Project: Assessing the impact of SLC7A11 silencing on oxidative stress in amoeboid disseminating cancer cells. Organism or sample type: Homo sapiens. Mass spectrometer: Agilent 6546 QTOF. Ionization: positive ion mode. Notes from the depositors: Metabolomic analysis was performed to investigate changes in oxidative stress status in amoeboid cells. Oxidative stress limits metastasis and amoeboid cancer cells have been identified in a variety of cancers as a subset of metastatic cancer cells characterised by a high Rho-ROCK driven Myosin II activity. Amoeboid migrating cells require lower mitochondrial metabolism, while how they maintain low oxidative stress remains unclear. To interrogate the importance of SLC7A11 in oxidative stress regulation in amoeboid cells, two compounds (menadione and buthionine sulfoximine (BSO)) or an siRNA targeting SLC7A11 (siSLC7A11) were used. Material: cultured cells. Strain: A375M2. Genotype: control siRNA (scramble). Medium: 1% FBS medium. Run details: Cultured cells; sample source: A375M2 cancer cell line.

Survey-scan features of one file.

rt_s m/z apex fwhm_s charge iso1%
549 180.929 2.0e4 19 1 15
549 212.088 1.5e4 7 1 11
549 117.931 1.4e4 18 - -
549 456.826 1.0e4 66 - -
549 200.929 1.0e4 19 - -
549 223.141 9.8e3 12 - -
549 100.112 7.2e3 9 - -
549 648.754 5.3e3 23 - -
550 298.869 1.8e4 19 - -
550 599.388 1.4e4 7 1 42
550 588.824 9.7e3 52 - -
550 118.927 7.3e3 20 - -
550 110.008 6.0e3 20 - -
550 578.363 5.7e3 5 - -
552 134.099 8.0e3 14 - -
553 124.075 7.0e3 7 - -
554 212.039 6.8e3 7 - -
555 128.001 1.9e4 17 - -
555 363.161 1.5e4 7 - -
555 344.989 5.3e3 16 - -
555 433.203 5.2e3 5 - -
556 168.051 1.4e4 18 - -
556 704.014 8.4e3 15 - -
556 513.093 5.2e3 15 - -
557 193.094 9.9e3 6 - -
557 348.054 8.3e3 16 - -
557 281.986 6.6e3 14 - -
558 303.062 9.4e3 13 - -
558 112.978 9.1e3 16 - -
558 142.015 8.1e3 15 - -
558 253.540 6.5e3 13 2 40
558 102.091 6.5e3 11 - -
558 124.042 6.3e3 19 - -
558 107.049 6.1e3 5 - -
558 557.896 5.9e3 17 - -
558 786.911 5.3e3 7 - -
559 138.030 1.8e4 18 - -
559 329.109 1.7e4 7 1 23
559 139.026 1.5e4 17 - -
559 351.091 1.1e4 6 - -
